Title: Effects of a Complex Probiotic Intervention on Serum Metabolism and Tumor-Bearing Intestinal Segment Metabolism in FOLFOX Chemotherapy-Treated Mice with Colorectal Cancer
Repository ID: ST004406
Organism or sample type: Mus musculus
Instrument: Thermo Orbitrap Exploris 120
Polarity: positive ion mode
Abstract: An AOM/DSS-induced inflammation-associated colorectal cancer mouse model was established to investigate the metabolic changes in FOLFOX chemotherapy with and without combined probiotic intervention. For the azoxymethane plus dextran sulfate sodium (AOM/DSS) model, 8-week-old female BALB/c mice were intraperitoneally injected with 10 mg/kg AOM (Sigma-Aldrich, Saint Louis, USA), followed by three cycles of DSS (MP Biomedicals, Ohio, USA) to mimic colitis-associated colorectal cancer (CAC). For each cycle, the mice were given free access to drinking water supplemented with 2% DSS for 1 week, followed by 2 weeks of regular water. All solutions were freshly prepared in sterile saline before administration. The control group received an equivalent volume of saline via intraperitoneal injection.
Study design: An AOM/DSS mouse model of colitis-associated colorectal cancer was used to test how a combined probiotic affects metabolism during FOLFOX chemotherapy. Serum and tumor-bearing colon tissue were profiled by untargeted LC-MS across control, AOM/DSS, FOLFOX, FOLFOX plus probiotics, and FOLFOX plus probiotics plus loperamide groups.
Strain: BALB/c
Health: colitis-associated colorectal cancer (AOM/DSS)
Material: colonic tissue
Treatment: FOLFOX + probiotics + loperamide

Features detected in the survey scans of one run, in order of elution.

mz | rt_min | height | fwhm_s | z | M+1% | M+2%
85.076 | 2.49 | 9.1e5 | 9 | - | - | -
518.213 | 2.49 | 8.9e5 | 3 | - | - | -
131.049 | 2.49 | 6.5e5 | 3 | - | - | -
264.054 | 2.49 | 6.4e5 | 4 | - | - | -
167.083 | 2.49 | 5.7e5 | 3 | - | - | -
391.093 | 2.49 | 5.2e5 | 3 | - | - | -
410.410 | 2.49 | 4.3e5 | 3 | - | - | -
332.181 | 2.49 | 4.3e5 | 3 | - | - | -
302.064 | 2.49 | 4.0e5 | 7 | - | - | -
190.086 | 2.49 | 3.9e5 | 3 | - | - | -
147.113 | 2.49 | 3.8e5 | 8 | - | - | -
159.168 | 2.49 | 3.7e5 | 16 | - | - | -
286.036 | 2.49 | 3.6e5 | 3 | - | - | -
373.281 | 2.49 | 3.4e5 | 3 | - | - | -
186.112 | 2.49 | 3.3e5 | 4 | - | - | -
394.161 | 2.49 | 3.2e5 | 3 | - | - | -
282.027 | 2.49 | 3.1e5 | 3 | - | - | -
353.135 | 2.49 | 3.1e5 | 3 | - | - | -
118.065 | 2.49 | 3.0e5 | 3 | - | - | -
114.091 | 2.49 | 2.7e5 | 9 | - | - | -
254.113 | 2.49 | 2.7e5 | 3 | - | - | -
156.077 | 2.49 | 2.4e5 | 12 | - | - | -
103.123 | 2.49 | 2.4e5 | 6 | - | - | -
175.053 | 2.49 | 2.3e5 | 13 | - | - | -
288.070 | 2.49 | 2.3e5 | 7 | - | - | -
99.092 | 2.50 | 2.7e6 | 14 | 1 | 6 | -
225.123 | 2.50 | 1.8e6 | 9 | 1 | 11 | -
555.293 | 2.50 | 1.2e6 | 3 | - | - | -
192.102 | 2.50 | 6.0e5 | 3 | - | - | -
589.172 | 2.50 | 5.5e5 | 3 | - | - | -
567.190 | 2.50 | 5.5e5 | 3 | - | - | -
410.189 | 2.50 | 3.6e5 | 3 | - | - | -
172.097 | 2.50 | 3.1e5 | 6 | - | - | -
150.006 | 2.50 | 2.7e5 | 7 | - | - | -
391.059 | 2.50 | 2.6e5 | 3 | - | - | -
176.122 | 2.50 | 2.5e5 | 7 | - | - | -
158.117 | 2.51 | 2.5e6 | 3 | - | - | -
314.207 | 2.51 | 1.1e6 | 4 | - | - | -
573.304 | 2.51 | 1.1e6 | 3 | - | - | -
320.175 | 2.51 | 4.5e5 | 3 | - | - | -
484.229 | 2.51 | 3.7e5 | 3 | - | - | -
408.395 | 2.51 | 3.2e5 | 3 | - | - | -
417.332 | 2.51 | 2.7e5 | 4 | - | - | -
420.185 | 2.51 | 2.6e5 | 5 | - | - | -
358.037 | 2.51 | 2.2e5 | 4 | - | - | -
255.119 | 2.52 | 1.6e6 | 5 | - | - | -
332.101 | 2.52 | 1.6e6 | 3 | - | - | -
316.127 | 2.52 | 1.5e6 | 3 | - | - | -
85.030 | 2.52 | 1.5e6 | 3 | - | - | -
270.110 | 2.52 | 1.3e6 | 3 | - | - | -
335.128 | 2.52 | 8.4e5 | 4 | - | - | -
71.049 | 2.52 | 7.5e5 | 3 | - | - | -
173.128 | 2.52 | 6.9e5 | 4 | - | - | -
359.229 | 2.52 | 4.4e5 | 5 | - | - | -
450.244 | 2.52 | 4.1e5 | 3 | - | - | -
360.177 | 2.52 | 4.0e5 | 2 | - | - | -
100.113 | 2.52 | 3.6e5 | 4 | - | - | -
360.192 | 2.52 | 3.3e5 | 4 | - | - | -
376.154 | 2.52 | 3.2e5 | 4 | - | - | -
266.088 | 2.52 | 2.8e5 | 5 | - | - | -
782.569 | 2.52 | 2.7e5 | 7 | - | - | -
313.036 | 2.52 | 2.6e5 | 6 | - | - | -
429.270 | 2.52 | 2.2e5 | 6 | - | - | -
254.136 | 2.53 | 3.1e6 | 3 | - | - | -
173.081 | 2.53 | 2.7e6 | 3 | - | - | -
223.108 | 2.53 | 2.5e6 | 3 | 1 | 14 | -
85.028 | 2.53 | 1.7e6 | 3 | - | - | -
342.170 | 2.53 | 1.5e6 | 3 | - | - | -
146.060 | 2.53 | 1.2e6 | 3 | - | - | -
198.974 | 2.53 | 1.0e6 | 3 | - | - | -
345.188 | 2.53 | 1.0e6 | 3 | 1 | 34 | -
159.092 | 2.53 | 9.1e5 | 3 | - | - | -
326.193 | 2.53 | 8.0e5 | 3 | - | - | -
133.099 | 2.53 | 7.8e5 | 4 | - | - | -
398.204 | 2.53 | 7.7e5 | 5 | - | - | -
214.093 | 2.53 | 7.4e5 | 5 | - | - | -
170.060 | 2.53 | 7.2e5 | 3 | - | - | -
176.066 | 2.53 | 6.5e5 | 4 | - | - | -
446.203 | 2.53 | 6.2e5 | 3 | - | - | -
214.948 | 2.53 | 5.5e5 | 5 | - | - | -
271.097 | 2.53 | 5.1e5 | 3 | - | - | -
416.260 | 2.53 | 4.7e5 | 3 | - | - | -
71.050 | 2.53 | 4.5e5 | 3 | - | - | -
304.044 | 2.53 | 4.1e5 | 7 | - | - | -
236.124 | 2.53 | 4.1e5 | 3 | - | - | -
760.584 | 2.53 | 3.3e5 | 7 | 1 | 48 | -
384.395 | 2.53 | 3.2e5 | 3 | - | - | -
365.078 | 2.53 | 3.2e5 | 3 | - | - | -
329.211 | 2.53 | 2.9e5 | 2 | - | - | -
248.042 | 2.53 | 2.9e5 | 4 | - | - | -
349.101 | 2.53 | 2.8e5 | 3 | - | - | -
786.600 | 2.53 | 2.5e5 | 11 | - | - | -
275.010 | 2.53 | 2.5e5 | 4 | - | - | -
192.040 | 2.53 | 2.3e5 | 4 | - | - | -
136.127 | 2.53 | 2.3e5 | 3 | - | - | -
436.159 | 2.53 | 2.2e5 | 5 | - | - | -
320.127 | 2.54 | 1.5e6 | 3 | - | - | -
192.065 | 2.54 | 1.3e6 | 3 | - | - | -
74.071 | 2.54 | 9.4e5 | 11 | - | - | -
207.080 | 2.54 | 7.3e5 | 3 | - | - | -
274.212 | 2.54 | 7.2e5 | 5 | - | - | -
182.081 | 2.54 | 6.4e5 | 3 | - | - | -
221.095 | 2.54 | 6.3e5 | 4 | - | - | -
343.145 | 2.54 | 5.8e5 | 3 | - | - | -
230.070 | 2.54 | 4.5e5 | 4 | - | - | -
302.111 | 2.54 | 4.3e5 | 6 | - | - | -
252.102 | 2.54 | 4.1e5 | 4 | - | - | -
758.569 | 2.54 | 4.0e5 | 6 | 1 | 49 | -
264.125 | 2.54 | 3.7e5 | 3 | - | - | -
258.054 | 2.54 | 3.5e5 | 7 | - | - | -
350.171 | 2.54 | 3.1e5 | 3 | - | - | -
162.112 | 2.54 | 3.0e5 | 3 | - | - | -
174.055 | 2.54 | 2.9e5 | 3 | - | - | -
341.193 | 2.54 | 2.5e5 | 5 | - | - | -
198.160 | 2.54 | 2.5e5 | 8 | - | - | -
348.206 | 2.54 | 2.5e5 | 3 | - | - | -
420.090 | 2.54 | 2.4e5 | 6 | - | - | -
202.107 | 2.55 | 1.3e6 | 3 | - | - | -
142.134 | 2.55 | 1.3e6 | 6 | - | - | -
184.097 | 2.55 | 5.4e5 | 3 | - | - | -
125.107 | 2.55 | 5.1e5 | 9 | - | - | -
430.265 | 2.55 | 4.2e5 | 3 | - | - | -
231.091 | 2.55 | 3.7e5 | 5 | - | - | -
203.150 | 2.55 | 3.7e5 | 7 | - | - | -
651.338 | 2.55 | 3.2e5 | 4 | - | - | -
446.260 | 2.55 | 2.4e5 | 2 | - | - | -
191.150 | 2.56 | 1.6e6 | 3 | - | - | -
127.123 | 2.56 | 6.9e5 | 9 | - | - | -
230.138 | 2.56 | 4.7e5 | 5 | - | - | -
373.182 | 2.56 | 3.5e5 | 3 | - | - | -
268.113 | 2.56 | 3.2e5 | 3 | - | - | -
117.048 | 2.56 | 2.4e5 | 3 | - | - | -
144.102 | 2.57 | 3.0e6 | 3 | - | - | -
349.233 | 2.57 | 2.5e6 | 3 | - | - | -
247.176 | 2.57 | 2.0e6 | 3 | - | - | -
119.084 | 2.57 | 1.6e6 | 3 | - | - | -
130.086 | 2.57 | 9.8e5 | 3 | - | - | -
128.146 | 2.57 | 7.8e5 | 3 | - | - | -
299.119 | 2.57 | 6.0e5 | 3 | - | - | -
292.198 | 2.57 | 5.8e5 | 3 | - | - | -
202.155 | 2.57 | 3.7e5 | 3 | - | - | -
315.092 | 2.57 | 3.1e5 | 3 | - | - | -
318.085 | 2.57 | 2.4e5 | 3 | - | - | -
280.129 | 2.59 | 2.2e6 | 3 | 1 | 15 | -
266.203 | 2.59 | 2.0e6 | 3 | - | - | -
216.054 | 2.59 | 1.9e6 | 3 | - | - | -
200.077 | 2.59 | 1.6e6 | 3 | - | - | -
149.124 | 2.59 | 7.3e5 | 3 | - | - | -
165.098 | 2.59 | 6.4e5 | 3 | - | - | -
241.103 | 2.59 | 3.2e5 | 3 | - | - | -
126.022 | 2.59 | 2.4e5 | 3 | - | - | -
247.201 | 2.60 | 7.2e5 | 3 | - | - | -
222.183 | 2.60 | 5.8e5 | 3 | - | - | -
105.104 | 2.61 | 2.9e6 | 3 | 1 | 4 | -
365.207 | 2.61 | 2.0e6 | 3 | - | - | -
243.183 | 2.63 | 1.0e6 | 5 | - | - | -
342.170 | 2.63 | 5.1e5 | 3 | - | - | -
162.076 | 2.63 | 4.5e5 | 3 | - | - | -
236.074 | 2.64 | 6.3e5 | 6 | - | - | -
221.018 | 2.64 | 6.3e5 | 7 | - | - | -
394.115 | 2.64 | 5.3e5 | 3 | - | - | -
307.122 | 2.64 | 4.1e5 | 5 | - | - | -
326.192 | 2.64 | 3.4e5 | 3 | - | - | -
293.079 | 2.64 | 3.0e5 | 5 | - | - | -
361.167 | 2.64 | 2.2e5 | 3 | - | - | -
205.044 | 2.65 | 8.5e5 | 5 | - | - | -
368.229 | 2.65 | 2.8e5 | 3 | - | - | -
277.101 | 2.65 | 2.4e5 | 5 | - | - | -
279.134 | 2.66 | 1.0e6 | 5 | - | - | -
104.116 | 2.66 | 9.2e5 | 5 | - | - | -
147.117 | 2.66 | 4.0e5 | 12 | - | - | -
122.081 | 2.67 | 2.5e6 | 8 | - | - | -
148.114 | 2.67 | 1.3e6 | 13 | 1 | 7 | -
328.152 | 2.67 | 9.0e5 | 3 | - | - | -
303.145 | 2.67 | 9.0e5 | 11 | - | - | -
168.025 | 2.67 | 4.7e5 | 14 | - | - | -
329.128 | 2.67 | 4.2e5 | 3 | - | - | -
294.145 | 2.67 | 4.1e5 | 3 | - | - | -
237.090 | 2.67 | 3.4e5 | 3 | - | - | -
399.272 | 2.67 | 2.8e5 | 5 | - | - | -
182.075 | 2.67 | 2.6e5 | 7 | - | - | -
104.103 | 2.69 | 2.5e6 | 3 | - | - | -
142.035 | 2.69 | 1.6e6 | 11 | - | - | -
179.005 | 2.69 | 1.3e6 | 3 | - | - | -
158.012 | 2.69 | 8.7e5 | 20 | - | - | -
199.101 | 2.69 | 3.6e5 | 7 | - | - | -
247.111 | 2.70 | 1.3e6 | 4 | 1 | 10 | -
265.077 | 2.70 | 2.4e5 | 3 | - | - | -
104.103 | 2.71 | 1.5e6 | 4 | - | - | -
260.197 | 2.71 | 4.3e5 | 5 | - | - | -
253.118 | 2.71 | 2.7e5 | 4 | - | - | -
232.049 | 2.72 | 2.3e6 | 4 | 1 | 14 | 15
254.031 | 2.72 | 1.2e6 | 4 | 1 | 14 | 13
337.056 | 2.72 | 1.0e6 | 3 | - | - | -
321.079 | 2.72 | 8.3e5 | 3 | - | - | -
248.026 | 2.72 | 8.0e5 | 4 | - | - | -
229.032 | 2.72 | 5.9e5 | 4 | - | - | -
176.139 | 2.72 | 5.9e5 | 6 | - | - | -
343.060 | 2.72 | 5.4e5 | 3 | - | - | -
307.044 | 2.72 | 5.1e5 | 5 | - | - | -
330.202 | 2.72 | 4.8e5 | 7 | - | - | -
359.037 | 2.72 | 4.3e5 | 3 | - | - | -
177.134 | 2.72 | 3.3e5 | 3 | - | - | -
270.058 | 2.72 | 3.3e5 | 3 | - | - | -
230.139 | 2.72 | 3.1e5 | 3 | - | - | -
257.005 | 2.72 | 2.9e5 | 4 | - | - | -
235.023 | 2.72 | 2.6e5 | 4 | - | - | -
213.054 | 2.72 | 2.6e5 | 4 | - | - | -
314.009 | 2.72 | 2.4e5 | 3 | - | - | -
261.039 | 2.72 | 2.3e5 | 4 | - | - | -
76.076 | 2.72 | 2.3e5 | 5 | - | - | -
104.053 | 2.73 | 3.0e6 | 4 | - | - | -
268.113 | 2.73 | 1.2e6 | 3 | 1 | 31 | -
284.087 | 2.73 | 7.1e5 | 3 | - | - | -
199.999 | 2.73 | 6.4e5 | 9 | - | - | -
247.176 | 2.73 | 6.3e5 | 5 | - | - | -
117.048 | 2.73 | 5.6e5 | 7 | - | - | -
240.120 | 2.73 | 5.1e5 | 2 | - | - | -
194.022 | 2.73 | 4.9e5 | 4 | - | - | -
102.055 | 2.73 | 4.4e5 | 4 | - | - | -
151.058 | 2.73 | 4.4e5 | 3 | - | - | -
221.092 | 2.73 | 3.1e5 | 4 | - | - | -
345.249 | 2.73 | 3.1e5 | 3 | - | - | -
90.091 | 2.73 | 3.1e5 | 19 | - | - | -
154.134 | 2.73 | 3.0e5 | 6 | - | - | -
197.103 | 2.73 | 2.8e5 | 4 | - | - | -
268.126 | 2.73 | 2.6e5 | 3 | - | - | -
172.108 | 2.73 | 2.6e5 | 5 | - | - | -
501.142 | 2.73 | 2.4e5 | 3 | - | - | -
368.068 | 2.73 | 2.3e5 | 3 | - | - | -
280.129 | 2.73 | 2.3e5 | 3 | - | - | -
139.058 | 2.74 | 1.1e6 | 3 | - | - | -
263.061 | 2.74 | 1.0e6 | 4 | 1 | 17 | -
184.003 | 2.74 | 8.1e5 | 25 | - | - | -
219.136 | 2.74 | 7.6e5 | 3 | - | - | -
279.039 | 2.74 | 7.5e5 | 5 | - | - | -
200.996 | 2.74 | 4.7e5 | 10 | - | - | -
103.123 | 2.74 | 3.0e5 | 7 | - | - | -
286.107 | 2.74 | 2.9e5 | 4 | - | - | -
298.116 | 2.74 | 2.8e5 | 3 | - | - | -
144.032 | 2.74 | 2.3e5 | 18 | - | - | -
99.092 | 2.75 | 2.2e6 | 15 | 1 | 5 | -
199.001 | 2.75 | 1.1e6 | 9 | - | - | -
166.051 | 2.75 | 1.1e6 | 11 | - | - | -
200.023 | 2.75 | 9.7e5 | 8 | 1 | 9 | -
184.045 | 2.75 | 7.8e5 | 8 | - | - | -
112.050 | 2.75 | 6.2e5 | 11 | - | - | -
89.071 | 2.75 | 5.0e5 | 8 | - | - | -
183.054 | 2.75 | 3.3e5 | 3 | - | - | -
138.041 | 2.75 | 3.2e5 | 7 | - | - | -
157.083 | 2.75 | 2.9e5 | 6 | - | - | -
104.992 | 2.75 | 2.9e5 | 7 | - | - | -
245.149 | 2.75 | 2.7e5 | 5 | - | - | -
144.113 | 2.75 | 2.4e5 | 10 | - | - | -
593.333 | 2.75 | 2.4e5 | 3 | - | - | -
124.024 | 2.77 | 2.3e6 | 8 | 1 | 12 | -
145.108 | 2.77 | 9.7e5 | 9 | - | - | -
89.107 | 2.77 | 7.9e5 | 15 | - | - | -
98.975 | 2.77 | 5.1e5 | 10 | - | - | -
156.149 | 2.77 | 4.4e5 | 18 | - | - | -
136.061 | 2.77 | 4.0e5 | 13 | - | - | -
176.122 | 2.77 | 3.0e5 | 17 | - | - | -
129.102 | 2.77 | 2.6e5 | 17 | - | - | -
128.082 | 2.77 | 2.6e5 | 9 | - | - | -
115.086 | 2.77 | 2.2e5 | 14 | - | - | -
202.118 | 2.78 | 2.4e6 | 9 | 1 | 9 | -
142.134 | 2.78 | 1.3e6 | 13 | - | - | -
84.081 | 2.78 | 8.1e5 | 15 | - | - | -
242.161 | 2.78 | 6.5e5 | 4 | - | - | -
125.107 | 2.78 | 5.9e5 | 9 | - | - | -
156.102 | 2.78 | 5.8e5 | 9 | - | - | -
256.094 | 2.78 | 4.3e5 | 5 | - | - | -
145.133 | 2.78 | 4.2e5 | 3 | - | - | -
171.113 | 2.78 | 3.6e5 | 7 | - | - | -
88.087 | 2.78 | 3.1e5 | 15 | - | - | -
111.055 | 2.78 | 2.8e5 | 16 | - | - | -
186.112 | 2.78 | 2.6e5 | 7 | - | - | -
173.139 | 2.78 | 2.4e5 | 3 | - | - | -
168.090 | 2.79 | 2.2e6 | 4 | - | - | -
230.044 | 2.79 | 1.0e6 | 11 | - | - | -
525.102 | 2.79 | 4.8e5 | 3 | - | - | -
130.050 | 2.79 | 3.9e5 | 4 | - | - | -
400.016 | 2.79 | 3.8e5 | 7 | - | - | -
117.102 | 2.79 | 3.7e5 | 9 | - | - | -
207.028 | 2.79 | 3.5e5 | 10 | - | - | -
236.131 | 2.79 | 3.0e5 | 3 | - | - | -
591.317 | 2.79 | 2.8e5 | 3 | - | - | -
389.251 | 2.79 | 2.7e5 | 5 | - | - | -
163.050 | 2.79 | 2.6e5 | 11 | - | - | -
171.076 | 2.80 | 2.3e6 | 5 | 1 | 9 | -
205.118 | 2.80 | 2.0e6 | 5 | 1 | 10 | -
246.133 | 2.80 | 1.7e6 | 3 | - | - | -
286.176 | 2.80 | 1.6e6 | 3 | 1 | 19 | -
255.134 | 2.80 | 9.3e5 | 5 | - | - | -
270.010 | 2.80 | 7.0e5 | 7 | - | - | -
457.531 | 2.80 | 5.5e5 | 5 | 1 | 42 | -
645.053 | 2.80 | 5.2e5 | 5 | 1 | 46 | -
156.076 | 2.80 | 4.1e5 | 6 | - | - | -
824.588 | 2.80 | 3.7e5 | 4 | 2 | 50 | -
134.117 | 2.80 | 3.4e5 | 5 | - | - | -
332.517 | 2.80 | 3.4e5 | 5 | - | - | -
312.191 | 2.80 | 3.2e5 | 4 | - | - | -
583.545 | 2.80 | 2.9e5 | 5 | - | - | -
461.254 | 2.80 | 2.4e5 | 4 | - | - | -
342.155 | 2.80 | 2.3e5 | 4 | - | - | -
1023.100 | 2.80 | 2.3e5 | 5 | - | - | -
197.092 | 2.80 | 2.2e5 | 6 | - | - | -
304.149 | 2.80 | 2.2e5 | 6 | - | - | -
1018.150 | 2.81 | 3.1e6 | 3 | 1 | 46 | 36
893.136 | 2.81 | 2.3e6 | 3 | 1 | 50 | 30
768.121 | 2.81 | 2.0e6 | 3 | 1 | 50 | 25
697.100 | 2.81 | 1.9e6 | 3 | 1 | 66 | -
228.109 | 2.81 | 1.7e6 | 4 | - | - | -
127.021 | 2.81 | 1.6e6 | 3 | - | - | -
830.628 | 2.81 | 1.6e6 | 3 | 2 | 53 | -
148.004 | 2.81 | 1.6e6 | 9 | - | - | -
108.011 | 2.81 | 1.6e6 | 3 | - | - | -
1143.165 | 2.81 | 1.2e6 | 3 | 1 | 84 | -
822.115 | 2.81 | 1.2e6 | 3 | 1 | 75 | -
884.623 | 2.81 | 1.1e6 | 3 | 1 | 75 | -
955.643 | 2.81 | 9.5e5 | 3 | 1 | 88 | -
163.978 | 2.81 | 7.3e5 | 9 | - | - | -
947.130 | 2.81 | 7.3e5 | 3 | - | - | -
697.602 | 2.81 | 7.2e5 | 3 | 1 | 62 | -
643.106 | 2.81 | 7.2e5 | 3 | - | - | -
393.078 | 2.81 | 6.9e5 | 3 | - | - | -
1080.658 | 2.81 | 6.4e5 | 3 | 2 | 71 | -
893.636 | 2.81 | 5.8e5 | 2 | 1 | 73 | -
237.123 | 2.81 | 5.7e5 | 3 | - | - | -
630.073 | 2.81 | 5.7e5 | 3 | - | - | -
885.124 | 2.81 | 5.7e5 | 3 | 2 | 149 | -
1009.636 | 2.81 | 5.7e5 | 3 | - | - | -
822.616 | 2.81 | 5.3e5 | 3 | - | - | -
768.622 | 2.81 | 5.3e5 | 3 | - | - | -
520.039 | 2.81 | 5.1e5 | 5 | 2 | 40 | -
956.144 | 2.81 | 5.1e5 | 3 | 2 | 162 | -
707.562 | 2.81 | 4.9e5 | 4 | 1 | 68 | -
700.573 | 2.81 | 4.8e5 | 5 | 2 | 44 | -
705.614 | 2.81 | 4.6e5 | 3 | - | - | -
155.081 | 2.81 | 4.3e5 | 4 | - | - | -
505.057 | 2.81 | 3.9e5 | 3 | - | - | -
770.068 | 2.81 | 3.3e5 | 5 | 1 | 78 | -
887.094 | 2.81 | 3.0e5 | 4 | 1 | 80 | 42
320.160 | 2.81 | 2.6e5 | 5 | - | - | -
184.073 | 2.81 | 2.6e5 | 5 | - | - | -
246.145 | 2.82 | 2.1e6 | 5 | 1 | 10 | -
300.191 | 2.82 | 6.8e5 | 3 | - | - | -
322.106 | 2.82 | 6.5e5 | 3 | - | - | -
242.150 | 2.82 | 6.4e5 | 3 | - | - | -
699.574 | 2.82 | 6.4e5 | 5 | - | - | -
243.134 | 2.82 | 6.0e5 | 4 | - | - | -
148.060 | 2.82 | 3.2e5 | 5 | - | - | -
190.082 | 2.82 | 3.2e5 | 4 | - | - | -
832.575 | 2.82 | 2.7e5 | 4 | 1 | 63 | -
700.074 | 2.82 | 2.7e5 | 4 | - | - | -
950.601 | 2.82 | 2.5e5 | 3 | - | - | -
187.036 | 2.82 | 2.2e5 | 3 | - | - | -
207.080 | 2.83 | 1.3e6 | 3 | - | - | -
168.044 | 2.83 | 1.2e6 | 3 | - | - | -
168.065 | 2.83 | 6.5e5 | 6 | - | - | -
396.022 | 2.83 | 5.3e5 | 5 | 1 | 23 | -
116.081 | 2.83 | 4.9e5 | 15 | - | - | -
637.066 | 2.83 | 4.4e5 | 5 | 2 | 57 | -
762.080 | 2.83 | 4.3e5 | 4 | 1 | 61 | 27
201.087 | 2.83 | 4.3e5 | 3 | - | - | -
626.314 | 2.83 | 3.6e5 | 5 | - | - | -
638.064 | 2.83 | 3.4e5 | 5 | 1 | 37 | -
157.097 | 2.83 | 3.0e5 | 13 | - | - | -
521.037 | 2.83 | 2.6e5 | 5 | - | - | -
583.047 | 2.83 | 2.4e5 | 4 | - | - | -
387.036 | 2.84 | 3.1e6 | 7 | 2 | 31 | -
274.165 | 2.84 | 2.7e6 | 3 | 1 | 14 | -
395.024 | 2.84 | 1.6e6 | 7 | 2 | 24 | -
127.123 | 2.84 | 1.3e6 | 13 | - | - | -
160.097 | 2.84 | 1.1e6 | 5 | - | - | -
304.198 | 2.84 | 4.8e5 | 3 | - | - | -
269.113 | 2.84 | 4.7e5 | 3 | - | - | -
212.103 | 2.84 | 4.5e5 | 3 | - | - | -
152.070 | 2.84 | 4.4e5 | 8 | - | - | -
324.217 | 2.84 | 2.4e5 | 4 | - | - | -
331.129 | 2.84 | 2.2e5 | 16 | - | - | -
146.165 | 2.85 | 3.1e6 | 8 | 1 | 8 | -
413.997 | 2.85 | 2.0e6 | 8 | 1 | 8 | 10
773.076 | 2.85 | 1.6e6 | 7 | - | - | -
523.049 | 2.85 | 1.5e6 | 8 | - | - | -
398.020 | 2.85 | 1.3e6 | 7 | 1 | 24 | 14
388.034 | 2.85 | 1.3e6 | 7 | 2 | 27 | -
276.101 | 2.85 | 1.2e6 | 3 | - | - | -
148.097 | 2.85 | 1.2e6 | 3 | - | - | -
246.022 | 2.85 | 1.2e6 | 10 | - | - | -
189.018 | 2.85 | 1.1e6 | 11 | - | - | -
314.032 | 2.85 | 1.0e6 | 8 | 1 | 21 | 22
648.059 | 2.85 | 1.0e6 | 7 | - | - | -
539.021 | 2.85 | 8.4e5 | 7 | 1 | 11 | 24
398.203 | 2.85 | 7.1e5 | 3 | - | - | -
159.168 | 2.85 | 5.8e5 | 14 | - | - | -
244.202 | 2.85 | 5.6e5 | 3 | - | - | -
775.073 | 2.85 | 5.3e5 | 7 | - | - | -
664.031 | 2.85 | 4.5e5 | 5 | - | - | -
789.047 | 2.85 | 4.5e5 | 7 | - | - | -
